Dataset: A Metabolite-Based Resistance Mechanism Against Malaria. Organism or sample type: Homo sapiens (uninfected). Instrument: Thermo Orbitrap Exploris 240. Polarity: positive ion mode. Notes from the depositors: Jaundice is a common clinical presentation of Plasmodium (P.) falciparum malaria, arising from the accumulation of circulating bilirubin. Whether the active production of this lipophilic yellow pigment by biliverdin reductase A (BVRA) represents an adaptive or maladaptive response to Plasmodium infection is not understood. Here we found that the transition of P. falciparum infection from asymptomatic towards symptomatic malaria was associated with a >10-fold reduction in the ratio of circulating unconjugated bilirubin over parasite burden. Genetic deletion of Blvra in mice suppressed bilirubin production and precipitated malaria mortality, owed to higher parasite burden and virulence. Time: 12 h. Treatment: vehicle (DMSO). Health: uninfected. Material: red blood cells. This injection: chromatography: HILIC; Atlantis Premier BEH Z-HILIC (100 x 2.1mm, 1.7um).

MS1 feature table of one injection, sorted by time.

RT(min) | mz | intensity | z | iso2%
10.64 | 323.1444 | 2.8e5 | 1 | -
10.64 | 255.1006 | 2.5e5 | 1 | -
10.66 | 230.1132 | 5.1e5 | 1 | -
10.67 | 344.0906 | 7.7e4 | - | -
10.73 | 195.0795 | 3.8e5 | 1 | 5
10.76 | 274.0918 | 4.5e5 | 1 | -
10.76 | 314.0842 | 1.2e5 | 1 | -
10.78 | 375.2232 | 2.6e5 | 1 | -
10.78 | 292.1023 | 1.0e5 | - | -
10.81 | 841.3881 | 6.9e4 | - | -
10.83 | 113.1071 | 4.3e5 | - | -
10.86 | 159.0761 | 2.7e5 | - | -
10.86 | 198.0846 | 2.5e5 | 1 | -
10.86 | 220.0665 | 7.0e4 | - | -
10.87 | 112.0867 | 3.2e5 | 1 | -
10.87 | 890.7048 | 7.8e4 | - | -
10.89 | 348.0698 | 5.9e5 | 1 | -
10.93 | 370.0517 | 8.6e4 | - | -
10.95 | 203.1499 | 1.1e5 | - | -
10.95 | 797.1053 | 7.3e4 | - | -
10.96 | 214.0585 | 6.4e4 | - | -
10.98 | 118.0860 | 5.0e5 | - | -
10.98 | 207.9979 | 9.6e4 | - | -
10.98 | 361.0589 | 7.4e4 | - | -
10.98 | 227.0336 | 6.4e4 | - | -
11.00 | 194.1172 | 4.6e5 | - | -
11.00 | 192.0240 | 2.6e5 | - | -
11.00 | 312.1161 | 9.9e4 | - | -
11.00 | 252.1438 | 7.0e4 | - | -
11.00 | 890.8229 | 6.3e4 | - | -
11.00 | 388.3164 | 6.3e4 | - | -
11.01 | 130.0496 | 6.3e5 | 1 | -
11.01 | 113.1071 | 4.3e5 | - | -
11.01 | 84.0442 | 2.5e5 | - | -
11.01 | 102.0547 | 2.1e5 | - | -
11.01 | 263.0822 | 2.0e5 | - | -
11.01 | 333.0599 | 1.1e5 | - | -
11.01 | 154.1336 | 1.1e5 | - | -
11.01 | 351.0327 | 8.4e4 | - | -
11.01 | 132.0765 | 8.2e4 | - | -
11.01 | 351.1578 | 8.2e4 | - | -
11.01 | 841.2779 | 6.9e4 | - | -
11.01 | 148.0563 | 6.8e4 | - | -
11.01 | 148.0571 | 6.4e4 | - | -
11.01 | 373.0147 | 6.1e4 | - | -
11.03 | 184.1805 | 2.9e5 | - | -
11.03 | 374.3007 | 1.6e5 | - | -
11.03 | 148.0637 | 7.8e4 | - | -
11.03 | 841.4991 | 6.2e4 | - | -
11.06 | 216.2067 | 6.2e4 | - | -
11.07 | 115.1227 | 3.6e5 | - | -
11.11 | 238.0447 | 9.7e4 | - | -
11.12 | 216.0628 | 5.8e5 | 1 | -
11.12 | 841.3882 | 6.9e4 | - | -
11.12 | 890.7043 | 6.6e4 | - | -
11.12 | 198.0523 | 6.1e4 | - | -
11.15 | 841.1656 | 6.7e4 | - | -
11.17 | 170.1649 | 1.4e5 | 1 | -
11.17 | 841.2218 | 7.1e4 | - | -
11.23 | 708.5102 | 6.1e4 | - | -
11.24 | 890.7056 | 6.3e4 | - | -
11.26 | 118.0860 | 4.0e5 | - | -
11.29 | 369.0755 | 5.9e4 | - | -
11.34 | 287.2437 | 5.7e5 | 1 | -
11.34 | 157.1333 | 9.8e4 | - | -
11.34 | 368.0283 | 6.1e4 | - | -
11.35 | 330.0725 | 5.8e5 | 1 | 4
11.35 | 118.0860 | 4.4e5 | - | -
11.35 | 346.0464 | 1.6e5 | - | -
11.35 | 352.0544 | 1.2e5 | 1 | -
11.35 | 615.1737 | 6.9e4 | - | -
11.37 | 194.1172 | 4.1e5 | - | -
11.37 | 171.1489 | 2.4e5 | - | -
11.38 | 206.6532 | 1.6e5 | - | -
11.40 | 797.0527 | 8.6e4 | - | -
11.49 | 309.1288 | 1.1e5 | 1 | -
11.49 | 252.1074 | 7.9e4 | - | -
11.51 | 890.7053 | 7.6e4 | - | -
11.52 | 194.1172 | 3.6e5 | - | -
11.54 | 457.1679 | 1.7e5 | 1 | -
11.54 | 797.0001 | 6.7e4 | - | -
11.55 | 797.1587 | 1.1e5 | - | -
11.57 | 841.6115 | 8.4e4 | 1 | -
11.60 | 474.1030 | 1.2e5 | 1 | -
11.62 | 233.6545 | 6.5e4 | 2 | -
11.62 | 843.4976 | 6.3e4 | - | -
11.63 | 74.0975 | 1.3e5 | - | -
11.63 | 796.9995 | 1.0e5 | - | -
11.63 | 757.4522 | 7.0e4 | - | -
11.65 | 113.1071 | 4.3e5 | - | -
11.65 | 890.9406 | 1.3e5 | - | -
11.65 | 890.4703 | 7.1e4 | - | -
11.65 | 202.2275 | 6.5e4 | - | -
11.66 | 185.6297 | 1.6e5 | - | -
11.66 | 240.1802 | 1.6e5 | - | -
11.66 | 284.2063 | 1.3e5 | - | -
11.68 | 411.2960 | 1.1e5 | - | -
11.69 | 891.0592 | 6.1e4 | - | -
11.71 | 102.1275 | 2.5e5 | - | -
11.71 | 206.6503 | 8.6e4 | - | -
11.72 | 797.0007 | 1.2e5 | - | -
11.72 | 137.0455 | 8.7e4 | - | -
11.72 | 370.2461 | 6.1e4 | - | -
11.74 | 890.5285 | 9.4e4 | - | -
11.74 | 841.0544 | 7.5e4 | - | -
11.75 | 185.6298 | 2.3e5 | 2 | -
11.75 | 100.1118 | 1.7e5 | - | -
11.75 | 841.5004 | 1.4e5 | - | -
11.75 | 251.1849 | 7.8e4 | - | -
11.75 | 796.7884 | 6.1e4 | - | -
11.77 | 890.7640 | 1.7e5 | - | -
11.77 | 890.8812 | 1.3e5 | - | -
11.78 | 797.1055 | 2.0e5 | - | -
11.78 | 841.5563 | 1.5e5 | - | -
11.78 | 890.9989 | 1.5e5 | - | -
11.78 | 446.2599 | 7.3e4 | - | -
11.78 | 891.1751 | 6.3e4 | - | -
11.78 | 357.2260 | 6.0e4 | - | -
11.80 | 841.4448 | 2.2e5 | - | -
11.80 | 357.2377 | 1.9e5 | 1 | -
11.80 | 841.1661 | 1.8e5 | - | -
11.80 | 306.0927 | 1.4e5 | - | -
11.82 | 90.0911 | 1.2e5 | - | -
11.82 | 799.2630 | 7.2e4 | - | -
11.82 | 185.1645 | 6.8e4 | - | -
11.82 | 199.6414 | 6.5e4 | - | -
11.83 | 358.2463 | 3.4e5 | - | -
11.83 | 841.6113 | 1.6e5 | - | -
11.83 | 408.9915 | 8.3e4 | - | -
11.83 | 349.0379 | 6.7e4 | - | -
11.83 | 89.3129 | 6.4e4 | - | -
11.85 | 194.1172 | 4.1e5 | - | -
11.85 | 387.0096 | 2.5e5 | 1 | -
11.85 | 292.0958 | 1.2e5 | - | -
11.85 | 179.6269 | 1.2e5 | - | -
11.85 | 428.0272 | 1.1e5 | - | -
11.85 | 490.2499 | 7.0e4 | - | -
11.85 | 797.3689 | 6.8e4 | - | -
11.85 | 503.1795 | 6.6e4 | - | -
11.86 | 393.0176 | 1.8e5 | 1 | -
11.86 | 350.0509 | 1.3e5 | - | -
11.86 | 180.1315 | 1.1e5 | - | -
11.86 | 891.0586 | 1.0e5 | - | -
11.86 | 394.1117 | 6.8e4 | - | -
11.88 | 428.2860 | 2.4e5 | - | -
11.88 | 841.5003 | 1.5e5 | - | -
11.88 | 757.3007 | 9.4e4 | - | -
11.88 | 841.6668 | 7.1e4 | - | -
11.88 | 190.9791 | 6.9e4 | - | -
11.88 | 735.0500 | 6.1e4 | - | -
11.88 | 233.0665 | 6.1e4 | - | -
11.89 | 482.0911 | 4.2e5 | 1 | -
11.89 | 719.0821 | 2.6e5 | 1 | -
11.89 | 797.0521 | 1.4e5 | - | -
11.89 | 796.8946 | 8.6e4 | - | -
11.89 | 88.0391 | 8.1e4 | - | -
11.89 | 860.6696 | 6.5e4 | - | -
11.91 | 138.0580 | 1.1e5 | - | -
11.91 | 273.9878 | 9.3e4 | - | -
11.91 | 232.9613 | 8.9e4 | - | -
11.91 | 841.7200 | 6.9e4 | - | -
11.91 | 841.0557 | 6.8e4 | - | -
11.91 | 349.0683 | 6.6e4 | - | -
11.92 | 115.1227 | 3.5e5 | - | -
11.92 | 841.2222 | 1.6e5 | - | -
11.92 | 335.0633 | 1.2e5 | - | -
11.92 | 520.0378 | 7.1e4 | - | -
11.94 | 205.0815 | 8.7e4 | - | -
11.95 | 113.1071 | 4.1e5 | - | -
11.95 | 102.1275 | 2.6e5 | - | -
11.97 | 890.6458 | 1.9e5 | - | -
11.97 | 336.1396 | 1.6e5 | - | -
11.98 | 890.8232 | 1.4e5 | - | -
12.00 | 249.1077 | 1.4e5 | - | -
12.08 | 504.1230 | 1.4e5 | - | -
12.09 | 175.1438 | 3.7e5 | 1 | -
12.11 | 254.9933 | 1.7e5 | - | -
12.12 | 178.0584 | 2.1e5 | - | -
12.12 | 110.0711 | 1.7e5 | - | -
12.12 | 115.0878 | 1.6e5 | - | -
12.12 | 184.0785 | 9.0e4 | - | -
12.12 | 274.1030 | 8.9e4 | - | -
12.12 | 200.0403 | 8.8e4 | - | -
12.12 | 161.0933 | 8.7e4 | - | -
12.14 | 258.0016 | 8.5e4 | - | -
12.14 | 111.0551 | 6.5e4 | - | -
12.15 | 203.2226 | 9.2e4 | - | -
12.17 | 889.7024 | 7.2e4 | - | -
12.18 | 843.6108 | 7.7e4 | 3 | -
12.18 | 794.7867 | 6.1e4 | - | -
12.20 | 130.0860 | 2.0e5 | - | -
12.22 | 890.5872 | 1.1e5 | - | -
12.23 | 189.1550 | 1.5e5 | - | -
12.25 | 189.1636 | 1.3e5 | - | -
12.25 | 574.0934 | 1.2e5 | 1 | -
12.25 | 189.1665 | 6.8e4 | - | -
12.26 | 890.8228 | 2.2e5 | - | -
12.26 | 757.1503 | 6.1e4 | - | -
12.28 | 73.7909 | 7.4e4 | - | -
12.31 | 657.3723 | 8.2e4 | 2 | -
12.32 | 686.0970 | 3.6e5 | 1 | -
12.32 | 73.7910 | 1.8e5 | - | -
12.32 | 759.4509 | 1.1e5 | - | -
12.32 | 702.0710 | 6.7e4 | - | -
12.32 | 656.8815 | 6.3e4 | - | -
12.34 | 757.3514 | 1.6e5 | - | -
12.34 | 841.6113 | 1.1e5 | - | -
12.34 | 797.4222 | 8.7e4 | - | -
12.34 | 708.0787 | 8.5e4 | - | -
12.34 | 757.1009 | 6.9e4 | - | -
12.34 | 129.1384 | 6.7e4 | - | -
12.35 | 263.0522 | 1.2e5 | - | -
12.35 | 799.3691 | 1.0e5 | - | -
12.37 | 194.1171 | 3.7e5 | - | -
12.37 | 799.5278 | 6.1e4 | - | -
12.39 | 843.2740 | 6.1e4 | 2 | -
12.45 | 841.6668 | 1.2e5 | - | -
12.45 | 205.1543 | 1.1e5 | - | -
12.45 | 796.8419 | 9.2e4 | - | -
12.45 | 759.5007 | 7.6e4 | - | -
12.45 | 799.1581 | 7.1e4 | - | -
12.46 | 300.0619 | 8.2e4 | - | -
12.46 | 891.9974 | 6.8e4 | - | -
12.48 | 757.4512 | 9.3e4 | - | -
12.51 | 796.7899 | 7.7e4 | - | -
12.51 | 799.4740 | 6.1e4 | - | -
12.52 | 117.1384 | 1.8e5 | - | -
12.52 | 799.2639 | 8.1e4 | - | -
12.54 | 757.4015 | 8.5e4 | - | -
12.57 | 893.4096 | 7.1e4 | - | -
12.58 | 274.1029 | 6.0e4 | - | -
12.62 | 194.1172 | 3.3e5 | - | -
12.62 | 843.8339 | 6.8e4 | - | -
12.62 | 851.9713 | 6.1e4 | - | -
12.63 | 799.4219 | 7.2e4 | - | -
12.65 | 757.5507 | 6.9e4 | - | -
12.72 | 841.7229 | 8.6e4 | - | -
12.74 | 843.6664 | 8.4e4 | - | -
12.74 | 843.4992 | 7.4e4 | - | -
12.79 | 188.1754 | 8.6e4 | - | -
12.79 | 103.1227 | 7.5e4 | - | -
12.79 | 759.6031 | 6.0e4 | - | -
12.82 | 243.1574 | 1.6e5 | 2 | -
12.85 | 890.5288 | 1.7e5 | - | -
12.85 | 796.8422 | 1.1e5 | - | -
12.86 | 167.0125 | 4.0e5 | - | -
12.86 | 890.4697 | 1.2e5 | - | -
12.88 | 797.2644 | 2.6e5 | 1 | -
12.88 | 757.4517 | 1.1e5 | - | -
12.90 | 797.3697 | 1.9e5 | 1 | -
12.90 | 893.0574 | 8.5e4 | - | -
12.90 | 893.2935 | 6.7e4 | - | -
12.91 | 843.5554 | 1.1e5 | - | -
12.91 | 759.5018 | 6.9e4 | - | -
12.96 | 399.1439 | 3.5e5 | 1 | -
12.96 | 797.4744 | 7.6e4 | - | -
12.96 | 796.7368 | 6.5e4 | - | -
12.96 | 840.3871 | 6.4e4 | - | -
12.99 | 262.9065 | 7.0e4 | - | -
13.00 | 838.1084 | 8.6e4 | - | -
13.00 | 891.5850 | 6.8e4 | - | -
13.00 | 452.8430 | 6.0e4 | - | -
13.02 | 194.1172 | 4.3e5 | - | -
13.02 | 218.9838 | 1.2e5 | - | -
13.02 | 798.0524 | 6.1e4 | - | -
13.04 | 893.1753 | 7.6e4 | - | -
13.05 | 890.5284 | 2.4e5 | - | -
13.05 | 896.5274 | 1.1e5 | - | -
13.05 | 759.4511 | 9.9e4 | - | -
13.05 | 802.1572 | 6.3e4 | - | -
13.07 | 213.0745 | 1.1e5 | - | -
13.07 | 840.3324 | 1.0e5 | - | -
13.07 | 129.1132 | 8.4e4 | - | -
13.07 | 840.6117 | 7.7e4 | 3 | -
13.07 | 393.3385 | 6.4e4 | - | -
13.08 | 757.4514 | 2.4e5 | - | -
13.08 | 841.6119 | 1.6e5 | - | -
13.08 | 852.3058 | 1.3e5 | - | -
13.08 | 721.3829 | 7.1e4 | - | -
13.08 | 604.9723 | 6.9e4 | - | -
13.08 | 506.9956 | 6.6e4 | - | -
13.08 | 891.9986 | 6.1e4 | - | -
13.10 | 349.2300 | 5.2e5 | 1 | -
13.10 | 197.1005 | 3.4e5 | - | -
13.10 | 180.1353 | 2.6e5 | - | -
13.10 | 70.0650 | 2.5e5 | - | -
13.10 | 158.0921 | 2.0e5 | - | -
13.10 | 799.4744 | 1.8e5 | - | -
13.10 | 355.2502 | 1.3e5 | - | -
13.10 | 799.3687 | 1.0e5 | - | -
13.10 | 157.1081 | 9.4e4 | - | -
13.10 | 896.2926 | 9.2e4 | - | -
13.10 | 893.1165 | 9.2e4 | - | -
13.10 | 857.3673 | 8.9e4 | - | -
13.10 | 112.0867 | 8.2e4 | - | -
13.10 | 779.6990 | 7.8e4 | - | -
13.10 | 273.1382 | 7.4e4 | - | -
13.10 | 857.4683 | 7.2e4 | - | -
13.10 | 759.2515 | 7.2e4 | - | -
13.10 | 469.1886 | 6.8e4 | - | -
13.10 | 893.3525 | 6.8e4 | - | -
13.10 | 838.7754 | 6.6e4 | - | -
13.10 | 896.7628 | 6.6e4 | - | -
13.10 | 891.2360 | 6.5e4 | - | -
13.10 | 779.5172 | 6.3e4 | - | -
13.10 | 843.4436 | 6.3e4 | - | -
13.10 | 371.2118 | 6.0e4 | - | -
13.11 | 295.0773 | 3.3e5 | - | -
13.11 | 130.0972 | 2.2e5 | - | -
13.11 | 796.8418 | 1.7e5 | - | -
13.11 | 447.2067 | 1.4e5 | - | -
13.11 | 846.8325 | 1.3e5 | - | -
13.11 | 567.1655 | 1.1e5 | - | -
13.11 | 182.1358 | 8.2e4 | - | -
13.11 | 188.1153 | 8.1e4 | - | -
13.11 | 857.2681 | 8.0e4 | - | -
13.11 | 723.3826 | 7.5e4 | - | -
13.11 | 523.1651 | 6.7e4 | - | -
13.11 | 837.9420 | 6.1e4 | - | -
13.11 | 114.0547 | 6.1e4 | - | -
13.11 | 798.4208 | 6.0e4 | - | -
13.13 | 841.1108 | 3.3e5 | - | -
13.13 | 757.3507 | 1.8e5 | - | -
13.13 | 841.6676 | 1.6e5 | - | -
13.13 | 127.0976 | 1.4e5 | - | -
13.13 | 843.6679 | 1.4e5 | - | -
13.13 | 796.7895 | 1.0e5 | - | -
13.13 | 375.2232 | 9.4e4 | - | -
13.13 | 779.6083 | 7.7e4 | - | -
13.13 | 889.7055 | 6.9e4 | - | -
13.13 | 852.6398 | 6.7e4 | - | -
13.13 | 311.0512 | 6.5e4 | - | -
13.13 | 799.1054 | 6.0e4 | - | -
13.14 | 759.4015 | 1.3e5 | - | -
13.14 | 132.0765 | 6.0e4 | - | -
13.16 | 846.9992 | 6.6e4 | - | -
13.17 | 757.6015 | 7.4e4 | - | -
13.17 | 721.1905 | 6.9e4 | - | -
13.17 | 757.0504 | 6.8e4 | - | -
13.19 | 190.9569 | 1.1e5 | - | -
13.19 | 799.3157 | 8.6e4 | - | -
13.21 | 430.8610 | 2.7e5 | - | -
13.21 | 188.9573 | 1.3e5 | - | -
13.21 | 332.8842 | 1.1e5 | - | -
13.22 | 249.0713 | 1.4e5 | - | -
13.22 | 528.8378 | 8.0e4 | - | -
13.22 | 293.9068 | 7.1e4 | - | -
13.24 | 373.9108 | 1.1e5 | - | -
13.24 | 721.2875 | 7.9e4 | - | -
13.25 | 452.8430 | 8.1e4 | - | -
13.27 | 431.0720 | 4.9e5 | 1 | -
13.27 | 308.0637 | 1.1e5 | - | -
13.27 | 846.6652 | 9.9e4 | - | -
13.27 | 236.9566 | 6.8e4 | - | -
13.28 | 278.8803 | 6.1e4 | - | -
13.30 | 799.5796 | 6.3e4 | - | -
13.31 | 846.6090 | 7.5e4 | - | -
13.35 | 613.1581 | 1.0e5 | - | -
13.35 | 838.1091 | 6.1e4 | - | -
13.36 | 796.2630 | 6.9e4 | - | -
13.38 | 757.3008 | 2.0e5 | - | -
13.38 | 893.2954 | 7.4e4 | - | -
13.39 | 841.7797 | 6.6e4 | - | -
13.41 | 130.0860 | 4.3e5 | - | -
13.41 | 89.0973 | 2.7e5 | - | -
13.41 | 169.0945 | 1.4e5 | - | -
13.41 | 175.1148 | 6.3e4 | - | -
13.42 | 136.1061 | 1.1e5 | - | -
13.42 | 896.2916 | 6.1e4 | - | -
13.42 | 152.1293 | 5.9e4 | - | -
13.44 | 857.6688 | 7.1e4 | - | -
13.45 | 798.2615 | 6.7e4 | - | -
13.50 | 275.9340 | 1.0e5 | - | -
13.52 | 375.3211 | 2.0e5 | 1 | -
13.52 | 188.1277 | 8.1e4 | - | -
13.52 | 839.5539 | 7.3e4 | - | -
13.52 | 891.8803 | 7.1e4 | - | -
13.52 | 843.9447 | 6.8e4 | - | -
13.53 | 118.0860 | 4.8e5 | - | -
13.53 | 759.6023 | 1.0e5 | - | -
13.53 | 842.7189 | 7.2e4 | - | -
13.53 | 846.9981 | 6.9e4 | - | -
13.55 | 205.1179 | 1.4e5 | - | -
13.55 | 896.3508 | 1.1e5 | - | -
13.55 | 846.6647 | 9.7e4 | - | -
13.55 | 425.1958 | 6.8e4 | - | -
13.56 | 262.1393 | 1.1e5 | - | -
13.56 | 262.9064 | 9.9e4 | - | -
13.56 | 708.5102 | 6.6e4 | - | -
13.56 | 887.9978 | 6.4e4 | - | -
13.58 | 896.4680 | 1.2e5 | - | -
13.58 | 349.2074 | 9.8e4 | - | -
13.58 | 896.7037 | 9.7e4 | - | -
13.58 | 797.9478 | 8.8e4 | - | -
13.58 | 838.2200 | 6.7e4 | - | -
13.58 | 802.1561 | 6.5e4 | - | -
13.59 | 721.2387 | 1.3e5 | - | -
13.59 | 840.6660 | 7.5e4 | - | -
13.61 | 489.1137 | 1.2e5 | - | -
13.61 | 759.2007 | 6.7e4 | - | -
